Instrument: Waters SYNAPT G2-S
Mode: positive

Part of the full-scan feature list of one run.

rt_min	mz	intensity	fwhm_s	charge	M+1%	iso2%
4.17	229.122	1.6e3	4	-	-	-
4.17	220.170	1.1e3	4	-	-	-
4.17	177.164	8.2e2	8	-	-	-
4.17	195.102	6.5e2	6	-	-	-
4.17	195.174	4.0e2	6	-	-	-
4.17	146.061	3.6e2	7	-	-	-
4.17	193.123	3.5e2	6	-	-	-
4.17	211.170	3.2e2	14	-	-	-
4.19	308.147	4.9e3	5	1	14	-
4.19	240.160	3.3e3	4	-	-	-
4.19	280.152	2.9e3	4	-	-	-
4.19	165.127	9.2e2	6	-	-	-
4.19	147.118	8.4e2	6	-	-	-
4.19	411.163	7.5e2	4	-	-	-
4.19	258.170	7.2e2	4	-	-	-
4.19	210.111	5.8e2	3	-	-	-
4.19	149.060	5.6e2	5	-	-	-
4.19	251.125	3.5e2	6	-	-	-
4.19	141.959	3.1e2	51	-	-	-
4.20	268.154	1.2e3	5	-	-	-
4.20	385.183	1.1e3	7	-	-	-
4.20	236.167	4.0e2	7	-	-	-
4.22	151.112	8.4e2	6	-	-	-
4.22	665.281	6.3e2	4	-	-	-
4.22	250.145	5.7e2	6	-	-	-
4.22	136.063	4.0e2	16	-	-	-
4.24	251.162	5.3e3	6	1	17	-
4.24	175.149	1.2e3	5	-	-	-
4.24	267.136	3.9e2	10	-	-	-
4.26	372.238	2.8e3	10	-	-	-
4.26	193.159	4.3e2	8	-	-	-
4.26	409.021	3.5e2	28	-	-	-
4.26	136.922	3.3e2	38	-	-	-
4.27	133.102	1.4e3	7	-	-	-
4.27	264.121	9.4e2	4	-	-	-
4.27	224.129	5.1e2	8	-	-	-
4.29	173.133	1.6e3	7	-	-	-
4.31	407.167	3.4e3	6	1	23	-
4.31	191.143	3.4e3	7	1	16	-
4.31	309.161	1.3e3	6	-	-	-
4.31	485.191	1.1e3	5	-	-	-
4.31	209.154	1.0e3	6	-	-	-
4.31	373.244	6.4e2	8	-	-	-
4.31	131.086	5.4e2	9	-	-	-
4.31	135.081	4.5e2	7	-	-	-
4.34	423.138	8.0e2	7	-	-	-
4.34	367.174	7.7e2	6	-	-	-
4.34	789.280	7.5e2	5	-	-	-
4.34	279.156	7.3e2	8	-	-	-
4.34	109.066	6.8e2	5	-	-	-
4.34	297.145	6.0e2	17	-	-	-
4.34	231.137	5.5e2	11	-	-	-
4.34	270.171	4.5e2	4	-	-	-
4.34	175.112	4.0e2	6	-	-	-
4.35	237.147	4.8e3	6	-	-	-
4.35	207.100	4.7e3	5	-	-	-
4.35	308.148	3.5e3	5	-	-	-
4.35	167.107	3.3e3	5	-	-	-
4.35	249.110	1.2e3	6	-	-	-
4.35	301.072	7.9e2	5	-	-	-
4.35	149.097	7.0e2	9	-	-	-
4.35	293.135	6.1e2	22	-	-	-
4.35	107.086	5.1e2	7	-	-	-
4.35	195.138	4.9e2	10	-	-	-
4.35	181.123	4.2e2	12	-	-	-
4.35	130.050	4.0e2	7	-	-	-
4.37	268.155	1.2e3	8	-	-	-
4.37	301.222	4.8e2	4	-	-	-
4.39	240.160	7.8e2	4	-	-	-
4.39	286.106	6.1e2	4	-	-	-
4.39	299.128	6.1e2	5	-	-	-
4.39	151.112	5.4e2	10	-	-	-
4.39	258.170	3.7e2	4	-	-	-
4.39	116.976	3.1e2	55	-	-	-
4.40	379.136	9.5e2	5	-	-	-
4.40	170.060	3.8e2	4	-	-	-
4.40	266.140	3.4e2	8	-	-	-
4.40	321.168	3.4e2	16	-	-	-
4.42	107.050	3.2e2	7	-	-	-
4.44	275.091	5.7e3	5	1	13	-
4.44	299.055	5.6e3	5	1	18	-
4.44	451.123	1.9e3	5	-	-	-
4.44	149.059	9.9e2	6	-	-	-
4.44	473.105	8.3e2	4	-	-	-
4.44	259.097	7.5e2	6	-	-	-
4.44	291.121	7.3e2	8	-	-	-
4.44	125.987	3.7e2	28	-	-	-
4.44	121.065	3.4e2	17	-	-	-
4.46	497.066	6.0e2	4	-	-	-
4.46	203.143	4.0e2	21	-	-	-
4.46	236.168	3.0e2	16	-	-	-
4.47	247.132	7.6e2	8	-	-	-
4.47	362.199	7.5e2	6	-	-	-
4.47	221.155	6.0e2	14	-	-	-
4.47	200.164	5.5e2	6	-	-	-
4.47	182.154	4.9e2	9	-	-	-
4.47	191.106	3.6e2	5	-	-	-
4.49	249.146	9.8e2	7	-	-	-
4.49	309.169	3.7e2	17	-	-	-
4.49	244.154	3.5e2	11	-	-	-
